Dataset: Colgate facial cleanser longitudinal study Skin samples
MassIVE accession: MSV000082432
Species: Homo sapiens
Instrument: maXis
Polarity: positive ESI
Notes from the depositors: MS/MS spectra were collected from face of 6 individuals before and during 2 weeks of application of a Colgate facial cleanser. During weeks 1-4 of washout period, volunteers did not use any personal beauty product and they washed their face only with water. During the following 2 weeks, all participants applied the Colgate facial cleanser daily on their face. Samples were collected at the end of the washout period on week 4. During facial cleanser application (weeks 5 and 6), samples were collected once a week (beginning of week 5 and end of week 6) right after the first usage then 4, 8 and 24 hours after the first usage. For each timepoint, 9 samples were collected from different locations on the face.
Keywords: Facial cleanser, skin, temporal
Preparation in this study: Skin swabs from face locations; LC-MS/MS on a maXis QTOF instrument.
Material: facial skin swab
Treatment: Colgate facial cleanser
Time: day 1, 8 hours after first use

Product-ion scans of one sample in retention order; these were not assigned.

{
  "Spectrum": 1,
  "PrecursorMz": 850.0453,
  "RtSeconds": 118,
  "m_z": [850.0522,809.0270,808.9938,808.0051,675.9941,655.9585,583.9902,563.9694,543.9664,523.9413,317.9405,299.9352,227.9297,175.9921],
  "rel": [59,10,13,100,14,7,7,19,7,9,6,12,6,13]
}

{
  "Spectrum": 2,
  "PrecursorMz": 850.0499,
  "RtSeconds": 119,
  "m_z": [850.0494,809.0110,808.0082,675.9889,657.9532,563.9637,543.9762,501.0036,454.9541,451.9597,397.1359,299.9283,246.9337,175.9910],
  "rel": [45,13,100,16,5,5,5,4,7,6,4,6,5,5]
}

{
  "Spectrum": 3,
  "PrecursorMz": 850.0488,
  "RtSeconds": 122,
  "m_z": [850.0529,808.9979,807.9951,676.9924,675.9633,563.9654,356.1930,319.9350,300.9241,248.9176,247.9289,236.9668,185.0865,164.0347],
  "rel": [46,12,100,5,7,9,6,8,6,10,7,12,6,5]
}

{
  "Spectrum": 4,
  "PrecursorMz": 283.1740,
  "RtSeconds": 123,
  "m_z": [283.1727,267.1449,265.1480,263.0925,243.2263,221.1347,219.1349,193.0876,177.1153,151.0992,143.1001,135.0909,133.0817,111.1123],
  "rel": [100,17,14,9,14,8,9,10,15,14,9,8,14,16]
}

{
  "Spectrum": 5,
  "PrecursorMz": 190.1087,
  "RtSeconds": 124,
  "m_z": [190.1057,172.1311,172.0947,171.1396,151.1528,144.1010],
  "rel": [78,24,100,5,24,90]
}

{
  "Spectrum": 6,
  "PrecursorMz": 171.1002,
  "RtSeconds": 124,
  "m_z": [171.1006,86.0148],
  "rel": [100,3]
}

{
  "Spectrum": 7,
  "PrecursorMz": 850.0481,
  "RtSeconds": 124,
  "m_z": [850.0425,808.9926,808.0022,695.9843,675.9862,543.9623,427.0596,358.0013,339.9475,324.9310,319.9373,227.9274,215.9709,155.9866],
  "rel": [37,14,100,9,24,6,4,5,5,5,5,8,4,5]
}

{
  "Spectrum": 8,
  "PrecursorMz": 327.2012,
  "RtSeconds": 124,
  "m_z": [327.2055,325.1656,325.1268,291.0826,280.1632,268.1974,267.2689,265.1301,247.2435,207.0672,139.0381,129.0880,103.0351,76.0383],
  "rel": [100,62,82,44,96,37,39,48,37,39,41,47,49,42]
}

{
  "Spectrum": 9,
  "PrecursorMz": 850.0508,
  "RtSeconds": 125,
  "m_z": [850.0512,808.9955,808.0084,695.9778,675.9809,563.9755,452.9332,407.4938,391.9591,299.9252,283.1549,252.9758,227.9200,187.0409],
  "rel": [40,27,100,6,13,7,6,5,6,14,5,6,9,6]
}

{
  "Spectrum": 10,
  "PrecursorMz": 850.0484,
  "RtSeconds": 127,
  "m_z": [850.0522,809.0833,809.0081,808.1580,807.9979,676.9846,675.9787,655.9818,523.9879,349.0915,328.9741,278.0008,254.9665,227.9299],
  "rel": [43,6,14,6,100,6,26,6,5,7,5,6,5,5]
}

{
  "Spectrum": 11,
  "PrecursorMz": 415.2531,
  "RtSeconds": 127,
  "m_z": [415.2592,399.1912,394.2293,377.1933,372.2457,329.0600,327.2030,283.1839,227.1291,221.1345,177.1136,176.1039,133.0834,90.0614],
  "rel": [100,42,28,20,34,20,28,29,33,22,55,32,36,39]
}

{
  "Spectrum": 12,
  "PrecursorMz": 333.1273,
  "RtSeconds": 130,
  "m_z": [313.2047,303.1884,300.2641,251.0841,197.0829,188.0689,187.0540,180.0763,167.0659,161.0610,158.1172,150.0644,149.0608,137.0619],
  "rel": [7,8,11,11,8,17,9,14,20,10,9,17,100,8]
}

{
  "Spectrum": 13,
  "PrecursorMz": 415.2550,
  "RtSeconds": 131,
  "m_z": [415.2591,413.2763,398.0998,375.2511,283.1653,266.1096,241.1076,177.1138,172.0610,133.0869,104.0456,103.0727,102.0869,102.0576],
  "rel": [100,18,21,21,16,15,24,47,19,58,19,17,16,22]
}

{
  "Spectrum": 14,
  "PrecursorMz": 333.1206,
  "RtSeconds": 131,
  "m_z": [333.1175,317.1154,288.1008,269.0137,251.1687,205.1043,188.0740,167.0710,166.7915,149.0602,146.0572,138.0591,137.0576,105.0295],
  "rel": [62,10,12,10,11,28,28,33,11,100,11,10,27,12]
}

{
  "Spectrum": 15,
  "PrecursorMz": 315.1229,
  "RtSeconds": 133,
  "m_z": [297.1592,279.1594,270.1412,237.0926,227.1034,225.0659,209.0843,197.0847,185.0809,150.0663,149.0592,106.0408,102.0902,86.0975],
  "rel": [12,9,9,9,9,9,10,11,9,15,100,9,9,15]
}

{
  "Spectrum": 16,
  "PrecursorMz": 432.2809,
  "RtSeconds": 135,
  "m_z": [432.2782,417.2527,416.2576,415.2516,302.1328,283.1728,265.1636,239.1537,221.1438,177.1103,133.0880,127.0382,90.0652,89.0630],
  "rel": [71,4,16,100,6,5,5,6,5,8,13,4,4,4]
}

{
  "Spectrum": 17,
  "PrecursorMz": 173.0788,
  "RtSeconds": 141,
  "m_z": [173.0782,150.0125,139.0767,131.0859,127.0376],
  "rel": [100,20,13,9,4]
}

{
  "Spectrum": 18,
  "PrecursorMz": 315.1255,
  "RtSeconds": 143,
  "m_z": [296.1187,287.1246,280.1898,269.9396,265.2483,219.1014,205.0819,202.0971,187.1197,175.1000,169.1671,159.0767,149.0611,107.0693],
  "rel": [9,15,16,14,11,11,13,15,22,15,13,9,100,8]
}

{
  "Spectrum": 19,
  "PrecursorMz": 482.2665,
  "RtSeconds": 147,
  "m_z": [482.2664,463.2515,429.2311,283.1583,283.1349,279.1182,253.1197,226.0993,224.1056,199.0913,171.0583,151.0426,141.0511,135.0493],
  "rel": [100,6,4,4,6,5,4,5,6,5,4,5,5,5]
}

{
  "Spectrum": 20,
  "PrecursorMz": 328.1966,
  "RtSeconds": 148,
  "m_z": [328.1984,312.1719,311.1692,283.1733,275.1417,257.1172,233.1154,203.0694,175.0410,173.0630,171.0788,149.0963,133.0835,107.0493],
  "rel": [82,33,97,100,33,31,44,40,84,67,35,54,32,76]
}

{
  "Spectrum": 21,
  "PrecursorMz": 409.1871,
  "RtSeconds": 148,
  "m_z": [409.1873,407.1886,373.1643,349.1858,345.1263,329.3159,312.2022,278.1574,277.0934,244.8519,187.0932,179.0876,127.0365,120.0820],
  "rel": [20,100,2,12,2,2,1,2,2,2,3,2,2,2]
}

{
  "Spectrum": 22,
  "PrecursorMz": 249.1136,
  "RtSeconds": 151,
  "m_z": [249.1096,233.1456,233.0740,213.1139,194.0681,190.0918,173.0977,171.0712,170.1243,160.0824,133.0475],
  "rel": [100,6,5,6,6,6,7,12,6,6,9]
}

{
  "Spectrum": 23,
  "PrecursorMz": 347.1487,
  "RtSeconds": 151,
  "m_z": [347.1461,293.1092,275.1669,270.0853,269.1255,254.0508,211.0757,209.0932,195.1819,193.0864,193.0517,167.0703,149.0930,123.0435],
  "rel": [58,35,35,33,36,33,100,49,36,36,47,32,71,34]
}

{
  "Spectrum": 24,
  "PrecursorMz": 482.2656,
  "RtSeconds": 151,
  "m_z": [482.2651,479.1736,387.1270,342.1046,335.1065,319.0703,317.0374,283.0539,267.1168,253.0949,209.0400,177.0570,145.0632,84.0454],
  "rel": [100,3,3,3,4,4,3,4,3,3,3,4,3,3]
}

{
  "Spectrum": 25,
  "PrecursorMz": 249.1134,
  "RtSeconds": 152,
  "m_z": [249.1097,234.0917,215.0789,213.1328,207.0643,205.0902,204.0677,196.1338,171.0436,161.0965,159.0880,158.9996,133.0492,115.0374],
  "rel": [100,10,10,8,13,10,15,9,18,9,14,17,10,16]
}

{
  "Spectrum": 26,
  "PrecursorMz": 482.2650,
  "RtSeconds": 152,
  "m_z": [482.2654,345.9237,309.1099,301.1155,297.1136,297.0838,280.0966,205.1950,193.1311,193.0499,166.0897,149.0962,133.0540,103.0405],
  "rel": [100,4,5,4,8,4,4,4,4,5,4,4,4,4]
}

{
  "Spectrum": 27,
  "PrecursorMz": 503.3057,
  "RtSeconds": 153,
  "m_z": [503.3055,487.2360,459.2919,437.2490,415.2537,397.2434,371.2237,309.1810,221.1414,214.0599,177.1104,175.0979,133.0830,89.0610],
  "rel": [100,11,9,7,12,7,9,9,9,8,36,9,44,17]
}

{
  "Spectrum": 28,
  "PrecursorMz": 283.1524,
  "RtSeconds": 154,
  "m_z": [283.1512,281.1344,267.1837,265.1395,228.0558,187.1342,185.1906,179.1885,153.0485,129.0909,127.1152,101.0624,100.0740,99.0465],
  "rel": [100,32,24,20,28,21,22,22,25,17,21,28,25,26]
}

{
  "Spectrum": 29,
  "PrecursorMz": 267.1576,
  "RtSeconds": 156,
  "m_z": [267.1572,251.1250,250.1150,249.1481,249.1123,231.1353,231.1017,221.1584,207.1085,189.0099,187.0726,177.1249,169.0977,156.0657],
  "rel": [100,5,14,10,74,10,4,5,5,4,7,5,5,5]
}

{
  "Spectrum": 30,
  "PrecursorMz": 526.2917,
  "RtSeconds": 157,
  "m_z": [526.2950,524.2956,511.1734,481.2596,327.0665,301.1337,267.1529,225.0895,195.1054,181.0482,175.1207,173.0536,167.0797,118.0869],
  "rel": [100,5,3,3,3,3,3,3,3,3,3,3,4,4]
}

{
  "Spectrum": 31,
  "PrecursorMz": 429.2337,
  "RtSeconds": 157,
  "m_z": [427.2230,415.2551,383.2328,251.1294,235.1174,205.0917,195.1288,191.0898,187.0627,178.1126,177.1114,133.0873,104.0448,103.0394],
  "rel": [16,100,29,24,29,13,15,14,12,19,67,78,16,56]
}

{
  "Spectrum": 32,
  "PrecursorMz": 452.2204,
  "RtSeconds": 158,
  "m_z": [450.2209,433.2050,394.2155,393.2142,357.1280,346.1599,308.1890,295.1954,271.1029,268.1683,221.0716,210.0806,204.1291,195.0923],
  "rel": [30,28,42,100,17,19,23,16,19,42,26,18,25,16]
}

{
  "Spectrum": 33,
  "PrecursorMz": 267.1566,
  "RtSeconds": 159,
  "m_z": [267.1567,265.1049,256.9472,250.1105,249.1514,249.1131,233.1904,231.1371,221.1509,219.1016,213.1158,207.0616,204.0779,187.0760],
  "rel": [100,5,5,5,11,86,6,7,4,7,5,5,9,5]
}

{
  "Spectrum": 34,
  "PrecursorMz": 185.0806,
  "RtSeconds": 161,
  "m_z": [185.0775,171.0591,170.0593,169.0867,169.0461,167.1010,155.0631,155.0314,154.0561,153.0476,149.1314,143.9978,126.0695,105.0324],
  "rel": [90,27,100,23,22,20,20,23,8,27,13,17,22,16]
}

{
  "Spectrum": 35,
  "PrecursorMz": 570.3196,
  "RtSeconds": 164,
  "m_z": [570.3149,343.0998,269.1470,268.1214,267.1202,251.1332,249.1102,237.1109,227.0859,219.1008,201.0920,189.0868,181.0467,168.0803],
  "rel": [100,4,4,4,5,4,19,9,3,39,3,3,3,4]
}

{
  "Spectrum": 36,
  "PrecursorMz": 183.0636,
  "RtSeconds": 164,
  "m_z": [183.0636,178.9896,165.0959,159.9689,141.9612,121.0624,109.1060,98.0708],
  "rel": [100,13,17,35,13,14,14,21]
}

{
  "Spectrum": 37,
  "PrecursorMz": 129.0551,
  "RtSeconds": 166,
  "m_z": [129.0524,101.0612,96.9578],
  "rel": [100,64,12]
}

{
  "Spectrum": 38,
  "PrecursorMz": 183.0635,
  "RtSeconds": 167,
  "m_z": [183.0628,170.0570,165.1248,165.0967,136.0718],
  "rel": [100,9,7,15,12]
}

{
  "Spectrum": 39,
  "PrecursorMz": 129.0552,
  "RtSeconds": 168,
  "m_z": [129.0567,104.0274,102.0945,101.0592,84.0817],
  "rel": [63,9,10,100,8]
}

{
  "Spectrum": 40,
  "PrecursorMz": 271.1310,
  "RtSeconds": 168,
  "m_z": [251.0801,249.1204,233.0682,226.0768,225.0657,211.2009,209.0695,208.0547,184.0920,179.0739,174.0759,155.0863,152.0614,143.0044],
  "rel": [45,100,100,45,58,83,68,66,82,51,71,56,93,61]
}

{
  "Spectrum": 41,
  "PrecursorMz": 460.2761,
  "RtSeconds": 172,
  "m_z": [460.2798,444.2433,443.2481,415.2604,293.1672,265.1848,233.1185,232.9799,181.0494,178.0678,177.1122,134.0902,133.0872,117.0515],
  "rel": [100,27,77,79,23,23,20,18,88,20,51,38,48,24]
}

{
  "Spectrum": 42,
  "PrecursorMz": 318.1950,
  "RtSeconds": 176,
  "m_z": [298.1391,243.1463,230.1693,228.1675,223.1350,177.1148,151.1119,151.0715,146.0908,142.0865,133.0861,111.0782,107.0686,89.0589],
  "rel": [18,17,18,17,20,93,16,32,22,19,100,21,17,67]
}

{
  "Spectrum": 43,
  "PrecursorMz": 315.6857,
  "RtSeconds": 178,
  "m_z": [277.0987,273.1170,251.0785,227.1712,224.1267,221.1403,181.0488,177.1101,165.0720,149.0588,133.0869,105.0325,91.0637,89.0592],
  "rel": [23,19,31,25,20,22,29,32,19,100,19,60,20,40]
}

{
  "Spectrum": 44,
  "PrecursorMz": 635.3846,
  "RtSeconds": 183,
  "m_z": [635.3802,591.3861,547.3433,441.2787,335.1071,330.1246,309.1904,221.1363,219.1179,177.1102,167.1053,133.0841,126.0642,99.0850],
  "rel": [100,14,20,15,13,15,19,17,14,59,16,32,14,15]
}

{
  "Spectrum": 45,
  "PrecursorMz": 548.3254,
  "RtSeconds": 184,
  "m_z": [548.3255,546.2289,531.3029,459.2867,337.1021,323.1460,307.1521,293.1829,292.1282,207.0524,205.1139,177.1151,126.0608,110.0725],
  "rel": [100,15,77,11,22,10,15,9,10,9,11,19,10,9]
}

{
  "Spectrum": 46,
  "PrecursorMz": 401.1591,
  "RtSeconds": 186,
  "m_z": [401.1532,383.1421,365.1231,351.1181,331.1154,313.0670,291.0992,261.0389,217.0806,207.0628,206.0968,181.0848,167.0698,133.0844],
  "rel": [66,50,38,37,42,38,48,58,81,100,42,38,48,54]
}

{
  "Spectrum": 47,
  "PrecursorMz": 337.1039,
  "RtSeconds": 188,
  "m_z": [337.1055,335.1820,335.1381,315.1248,276.1672,274.1504,258.1042,215.1767,214.0503,182.0795,163.0790,161.0924,87.0463,86.0958],
  "rel": [100,9,4,4,5,7,5,7,7,6,6,6,5,8]
}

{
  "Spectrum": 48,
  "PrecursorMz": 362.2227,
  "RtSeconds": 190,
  "m_z": [331.0812,327.2032,326.2198,265.1662,222.1481,221.1454,177.1127,161.0659,134.0904,133.0848,113.0642,103.0428,91.0689,89.0596],
  "rel": [10,14,13,10,11,11,57,9,17,100,12,17,15,41]
}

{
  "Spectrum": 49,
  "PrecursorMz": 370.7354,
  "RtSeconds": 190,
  "m_z": [362.2328,352.1565,263.1516,249.1168,236.1265,221.1406,217.0801,211.1642,199.1239,183.1028,177.1115,175.1102,163.1032,133.0848],
  "rel": [19,17,25,20,21,18,19,20,24,18,83,27,22,100]
}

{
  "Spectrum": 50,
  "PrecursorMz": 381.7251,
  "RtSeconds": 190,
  "m_z": [380.1446,276.1088,267.1257,259.1201,254.1470,196.0861,191.0938,188.1057,159.1154,133.0882,103.0748,103.0377,100.0751,89.0592],
  "rel": [24,30,30,31,21,22,26,65,23,100,25,29,22,45]
}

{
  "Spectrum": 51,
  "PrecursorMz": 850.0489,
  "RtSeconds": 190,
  "m_z": [850.0463,809.0160,807.9958,750.1979,675.9819,655.9874,585.3594,565.1995,471.9429,299.9448,228.9160,193.0807,181.0468,123.0776],
  "rel": [38,17,100,6,9,7,7,6,10,6,6,8,6,7]
}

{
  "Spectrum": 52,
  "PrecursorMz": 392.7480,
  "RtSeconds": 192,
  "m_z": [377.2689,355.2364,333.1711,283.1813,261.1569,191.0919,177.1141,155.0976,151.0381,133.0875,131.0720,124.0787,103.0419,89.0595],
  "rel": [14,18,16,14,16,16,94,16,17,100,21,14,21,38]
}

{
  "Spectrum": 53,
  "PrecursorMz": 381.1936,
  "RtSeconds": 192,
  "m_z": [379.2118,309.1817,287.0888,242.1511,209.1526,182.0554,181.0932,179.1046,177.1107,168.0700,153.0483,133.0859,100.0779,89.0567],
  "rel": [50,29,27,29,35,27,29,28,50,27,30,100,34,49]
}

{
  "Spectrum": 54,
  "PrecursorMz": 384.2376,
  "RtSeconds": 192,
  "m_z": [382.2157,284.1718,283.1749,283.1564,239.1529,221.1369,210.1262,193.1053,177.1108,175.1028,168.1042,134.0894,133.0849,89.0599],
  "rel": [16,10,9,12,19,25,9,8,70,14,8,17,57,100]
}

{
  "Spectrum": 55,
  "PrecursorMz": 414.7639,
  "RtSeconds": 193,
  "m_z": [265.1697,247.1308,233.0805,221.1562,221.1340,207.1181,177.1123,167.0716,166.0875,155.1035,148.0722,143.0627,133.0847,127.0783],
  "rel": [30,19,21,19,22,26,72,26,30,26,25,27,100,26]
}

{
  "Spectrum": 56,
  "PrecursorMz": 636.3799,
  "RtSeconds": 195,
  "m_z": [636.3779,434.2795,424.2103,344.1157,310.1355,307.1562,305.1843,281.1647,279.1265,191.1193,151.0413,120.0640,95.0854,95.0551],
  "rel": [100,27,24,26,22,24,22,23,40,22,42,30,28,24]
}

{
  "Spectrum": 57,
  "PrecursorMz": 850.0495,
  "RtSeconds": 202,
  "m_z": [850.0435,809.0548,808.9974,807.9951,675.9919,563.9607,543.9745,523.9721,441.9834,348.9777,267.1709,264.1696,263.1845,233.1183],
  "rel": [42,13,26,100,16,8,19,11,7,9,8,7,7,8]
}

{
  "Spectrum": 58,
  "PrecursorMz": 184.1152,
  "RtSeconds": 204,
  "m_z": [184.1188,179.1137,177.9830,170.0543,165.0866,163.1188,162.0072,161.1016,160.9731,159.9726,125.0604,113.9651,97.9587,77.0033],
  "rel": [88,18,29,100,16,19,26,25,74,26,77,19,37,30]
}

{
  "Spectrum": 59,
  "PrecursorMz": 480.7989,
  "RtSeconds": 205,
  "m_z": [479.2604,397.2371,383.1640,326.1133,272.1581,267.0719,223.1440,221.1459,178.1160,177.1140,168.1092,133.0857,103.0367,89.0609],
  "rel": [28,20,15,15,15,16,16,26,20,67,16,100,22,72]
}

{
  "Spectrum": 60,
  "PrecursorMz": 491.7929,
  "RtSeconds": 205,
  "m_z": [476.2122,432.2892,399.2524,393.2189,328.2050,283.1667,265.1678,233.0766,221.1362,177.1137,175.0984,134.0838,133.0845,89.0589],
  "rel": [13,9,11,12,14,10,11,12,52,58,16,13,100,25]
}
